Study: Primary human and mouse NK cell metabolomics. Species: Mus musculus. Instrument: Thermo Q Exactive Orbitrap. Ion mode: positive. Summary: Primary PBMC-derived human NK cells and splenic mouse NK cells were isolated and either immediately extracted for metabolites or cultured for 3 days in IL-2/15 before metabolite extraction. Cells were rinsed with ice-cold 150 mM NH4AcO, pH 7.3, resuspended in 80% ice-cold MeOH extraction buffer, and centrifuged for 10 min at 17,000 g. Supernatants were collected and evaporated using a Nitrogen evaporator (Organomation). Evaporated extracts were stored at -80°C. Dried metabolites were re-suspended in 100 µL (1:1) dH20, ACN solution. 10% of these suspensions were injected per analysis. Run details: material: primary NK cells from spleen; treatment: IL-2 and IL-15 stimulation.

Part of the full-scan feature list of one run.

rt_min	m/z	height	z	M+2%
9.40	338.217	2.3e3	-	-
9.40	271.153	2.2e3	-	-
9.43	177.127	2.3e3	-	-
9.43	231.123	2.0e3	-	-
9.48	115.087	5.4e3	-	-
9.48	114.111	3.2e3	-	-
9.48	429.278	3.2e3	-	-
9.48	74.095	3.0e3	-	-
9.48	226.180	2.6e3	-	-
9.48	304.211	2.6e3	-	-
9.48	214.126	2.6e3	-	-
9.48	226.107	2.4e3	-	-
9.48	264.180	2.4e3	-	-
9.51	230.248	4.9e3	-	-
9.51	260.197	3.6e3	-	-
9.51	167.143	2.1e3	-	-
9.55	212.043	9.3e3	-	-
9.55	269.174	3.2e3	-	-
9.55	538.162	3.2e3	-	-
9.55	271.190	3.1e3	-	-
9.55	264.144	2.6e3	-	-
9.55	189.148	2.2e3	-	-
9.55	133.097	2.2e3	-	-
9.59	241.031	6.6e3	-	-
9.59	212.112	3.0e3	-	-
9.59	316.212	2.5e3	-	-
9.59	342.217	2.4e3	-	-
9.59	110.072	2.3e3	-	-
9.59	243.159	1.8e3	-	-
9.63	625.115	6.3e3	-	-
9.63	608.088	4.7e3	-	-
9.63	238.143	3.2e3	-	-
9.63	331.174	2.8e3	-	-
9.63	195.102	2.8e3	-	-
9.63	300.180	2.7e3	-	-
9.63	170.089	2.0e3	-	-
9.63	80.021	2.0e3	-	-
9.67	316.175	3.8e3	-	-
9.67	308.170	2.8e3	-	-
9.67	121.101	2.7e3	-	-
9.67	164.093	2.7e3	-	-
9.67	187.133	2.3e3	-	-
9.67	322.185	2.2e3	-	-
9.67	137.133	2.0e3	-	-
9.67	252.048	1.7e3	-	-
9.70	192.032	3.0e3	-	-
9.70	149.096	2.7e3	-	-
9.70	185.165	2.6e3	-	-
9.70	258.206	1.9e3	-	-
9.74	256.059	3.6e3	-	-
9.74	211.108	3.2e3	-	-
9.74	244.079	2.8e3	-	-
9.74	177.149	2.3e3	-	-
9.74	147.102	2.2e3	-	-
9.78	203.053	7.7e3	-	-
9.78	157.122	4.1e3	-	-
9.78	255.122	2.6e3	-	-
9.78	116.144	2.1e3	-	-
9.78	127.112	2.0e3	-	-
9.82	241.049	4.6e3	-	-
9.82	445.164	2.2e3	-	-
9.82	114.111	2.1e3	-	-
9.86	158.165	5.3e3	-	-
9.86	241.985	3.3e3	-	-
9.86	288.144	2.7e3	-	-
9.86	215.103	2.5e3	-	-
9.86	140.082	2.4e3	-	-
9.86	220.154	1.7e3	-	-
9.90	164.008	7.8e3	-	-
9.90	220.004	5.0e3	-	-
9.90	209.154	3.0e3	-	-
9.90	336.147	2.7e3	-	-
9.94	225.123	2.4e3	-	-
9.94	91.095	2.1e3	-	-
9.99	171.186	6.7e3	-	-
9.99	147.113	2.1e3	-	-
10.03	125.060	2.5e3	-	-
10.03	214.126	2.4e3	-	-
10.03	128.107	2.4e3	-	-
10.07	275.091	4.8e3	-	-
10.07	261.160	3.1e3	-	-
10.07	161.092	2.8e3	-	-
10.07	244.202	2.6e3	-	-
10.07	154.990	2.6e3	-	-
10.07	227.164	2.0e3	-	-
10.11	447.067	4.6e3	-	-
10.11	142.098	3.0e3	-	-
10.11	213.185	2.8e3	-	-
10.11	251.128	2.4e3	-	-
10.11	192.123	2.2e3	-	-
10.11	290.269	2.0e3	-	-
10.15	271.154	2.3e3	-	-
10.19	238.180	3.9e3	-	-
10.19	109.102	2.7e3	-	-
10.19	228.196	2.7e3	-	-
10.19	344.227	2.5e3	-	-
10.19	288.144	2.3e3	-	-
10.19	167.143	2.2e3	-	-
10.19	244.190	2.1e3	-	-
10.23	100.112	1.8e4	-	-
